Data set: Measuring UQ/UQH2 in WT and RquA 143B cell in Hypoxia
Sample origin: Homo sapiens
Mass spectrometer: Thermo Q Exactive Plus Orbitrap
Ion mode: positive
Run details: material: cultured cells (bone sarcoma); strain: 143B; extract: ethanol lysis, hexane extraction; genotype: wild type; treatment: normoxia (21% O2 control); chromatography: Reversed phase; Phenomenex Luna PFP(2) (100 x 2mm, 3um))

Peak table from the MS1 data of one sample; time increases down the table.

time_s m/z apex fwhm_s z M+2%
265 648.426 7.6e4 2 - -
265 916.629 5.3e4 2 - -
265 694.456 1.3e5 1 1 -
265 776.550 6.7e4 2 - -
266 677.425 1.6e5 1 - -
266 628.417 4.6e4 2 - -
266 649.391 1.8e5 1 - -
266 611.604 1.2e5 2 - -
266 665.450 1.2e5 3 - -
266 651.511 5.5e4 1 - -
266 638.628 4.8e4 1 - -
266 633.637 1.7e5 12 - -
266 610.593 1.6e5 23 - -
266 653.548 1.2e5 1 - -
266 681.483 1.1e5 3 - -
266 722.516 1.1e5 1 - -
266 665.627 7.1e4 1 - -
266 671.386 4.8e4 1 - -
266 601.611 4.7e4 1 - -
266 855.743 1.5e5 1 - -
266 816.688 1.1e5 1 - -
266 662.619 1.0e5 1 1 -
266 613.386 8.6e4 1 - -
266 699.405 8.3e4 1 1 -
266 775.616 5.8e4 1 - -
266 853.255 5.1e4 1 - -
266 715.391 4.7e4 1 - -
266 609.579 4.5e4 2 - -
266 619.528 4.3e4 1 - -
266 684.595 1.4e5 1 - -
266 883.770 9.7e4 2 - -
266 632.522 6.4e4 0 - -
266 654.561 1.5e5 2 - -
266 628.544 1.2e5 1 - -
266 607.386 4.7e4 1 - -
266 850.265 1.6e5 1 - -
266 607.566 1.4e5 3 - -
266 748.598 2.4e5 1 - -
266 635.526 2.0e5 2 - -
266 765.295 2.0e5 1 - -
266 788.893 1.5e5 5 - -
266 851.254 1.5e5 2 - -
266 740.300 1.5e5 2 - -
266 731.546 1.4e5 1 - -
266 654.452 1.0e5 1 - -
266 623.437 9.6e4 1 - -
266 816.573 7.8e4 1 - -
266 820.651 1.7e5 1 - -
266 715.516 1.3e5 1 - -
266 850.254 1.2e5 2 - -
266 687.603 1.1e5 1 - -
266 683.544 9.3e4 3 - -
266 607.484 8.7e4 1 - -
267 832.927 2.7e5 3 - -
267 680.470 2.5e5 3 - -
267 609.324 2.4e5 1 1 29
267 721.538 1.8e5 1 - -
267 625.304 1.6e5 1 - -
267 649.487 1.2e5 1 - -
267 900.648 1.2e5 1 - -
267 608.573 1.2e5 2 - -
267 852.246 1.2e5 2 - -
267 677.501 1.0e5 1 - -
267 640.628 5.5e4 1 - -
267 726.558 1.8e5 1 - -
267 745.506 1.2e5 1 - -
267 638.616 6.0e4 2 - -
267 683.217 8.9e4 2 - -
267 620.486 6.3e4 2 - -
267 826.602 1.0e5 1 - -
267 653.454 2.7e5 2 - -
267 637.478 2.6e5 2 1 -
267 731.543 1.9e5 2 - -
267 691.531 1.6e5 1 - -
267 695.554 1.4e5 2 - -
267 897.724 1.3e5 2 - -
267 683.526 1.1e5 1 - -
267 641.417 2.5e5 1 - -
267 623.448 2.4e5 1 - -
267 830.560 2.2e5 2 - -
267 675.507 1.5e5 1 1 -
267 626.580 1.5e5 2 - -
267 871.174 1.4e5 2 - -
267 699.396 1.1e5 2 - -
267 687.436 9.9e4 1 - -
268 763.570 2.7e5 3 - -
268 727.517 2.6e5 3 - -
268 941.615 2.4e5 1 - -
268 605.449 2.4e5 2 1 -
268 714.514 2.4e5 3 - -
268 927.633 2.3e5 2 - -
268 672.596 2.2e5 2 1 -
268 692.523 2.0e5 1 - -
268 915.609 2.0e5 2 - -
268 646.617 2.0e5 1 - -
268 732.826 1.9e5 5 - -
268 628.604 1.8e5 3 - -
268 821.563 1.8e5 1 - -
268 955.702 1.7e5 3 - -
268 839.666 1.6e5 1 - -
268 634.508 1.6e5 3 - -
268 713.537 1.5e5 2 - -
268 983.734 1.5e5 3 - -
268 832.243 1.5e5 2 - -
268 726.458 1.4e5 1 - -
268 873.184 1.4e5 1 - -
268 649.473 1.4e5 0 - -
268 872.182 1.4e5 1 - -
268 657.503 1.3e5 1 - -
268 789.896 1.1e5 2 - -
268 702.858 1.0e5 3 - -
268 642.418 9.0e4 1 - -
268 696.571 6.6e4 1 - -
268 701.526 6.0e4 1 - -
268 642.591 2.6e5 1 - -
268 973.749 2.5e5 3 - -
268 820.666 2.1e5 1 - -
268 854.570 1.4e5 2 - -
268 656.633 1.4e5 1 - -
268 810.995 1.4e5 2 - -
268 826.563 2.7e5 2 - -
268 659.518 2.5e5 2 - -
268 982.715 2.4e5 2 - -
268 606.609 2.4e5 2 - -
268 946.715 1.8e5 3 - -
268 634.633 1.6e5 3 - -
268 816.584 1.6e5 1 - -
268 943.634 1.5e5 2 - -
268 815.559 1.2e5 2 - -
268 801.558 1.2e5 2 - -
268 842.606 1.0e5 1 - -
268 658.647 1.0e5 3 - -
268 841.616 2.6e5 2 - -
268 682.564 2.0e5 3 - -
268 831.574 1.5e5 1 - -
268 618.608 1.2e5 1 - -
268 749.621 1.6e5 1 - -
268 657.631 9.2e4 2 - -
268 839.688 1.3e5 3 - -
268 638.608 9.3e4 2 - -
268 697.561 1.7e5 2 1 -
268 856.726 1.3e5 3 - -
268 821.685 8.6e4 1 - -
268 816.567 1.9e5 4 - -
268 842.616 1.1e5 1 - -
268 977.755 8.7e4 3 - -
269 733.455 1.9e5 3 - -
269 677.504 1.4e5 2 - -
269 601.524 1.3e5 3 - -
269 970.697 1.2e5 1 - -
269 701.561 1.1e5 1 - -
269 692.645 9.2e4 1 - -
269 606.558 2.7e5 2 - -
269 745.574 2.3e5 4 - -
269 726.567 1.8e5 1 - -
269 655.571 1.7e5 6 - -
269 958.739 1.4e5 2 - -
269 634.875 1.4e5 2 - -
269 947.723 1.2e5 3 - -
269 629.552 1.2e5 3 - -
269 916.620 8.0e4 1 - -
269 682.467 7.7e4 1 - -
269 815.713 2.3e5 2 - -
269 750.533 1.9e5 3 - -
269 828.682 1.8e5 3 - -
269 713.546 1.7e5 2 - -
269 878.708 1.6e5 4 - -
269 821.570 1.5e5 1 - -
269 801.564 1.3e5 2 - -
269 607.256 1.2e5 3 - -
269 656.647 7.8e4 1 - -
269 674.522 6.9e4 2 - -
269 619.604 6.1e4 1 - -
269 619.513 5.7e4 1 - -
269 715.527 1.9e5 2 - -
269 828.669 1.8e5 2 - -
269 895.711 1.3e5 3 - -
269 710.548 1.0e5 1 - -
269 674.644 9.0e4 3 - -
269 668.522 2.0e5 1 - -
269 618.600 1.9e5 2 - -
269 657.497 1.5e5 2 - -
269 831.577 1.3e5 2 - -
269 867.643 1.3e5 2 - -
269 870.665 1.2e5 2 - -
269 960.743 7.2e4 1 - -
269 652.551 6.5e4 1 - -
269 629.456 2.7e5 2 - -
269 614.486 2.1e5 3 - -
269 800.542 2.1e5 2 - -
269 831.703 2.0e5 2 - -
269 982.727 1.9e5 1 - -
269 724.549 1.8e5 2 - -
269 885.637 1.7e5 2 1 -
269 732.285 1.5e5 4 - -
269 854.693 1.3e5 1 - -
269 732.339 1.3e5 4 - -
269 600.523 1.2e5 1 - -
269 773.549 1.0e5 1 - -
269 647.551 9.4e4 1 - -
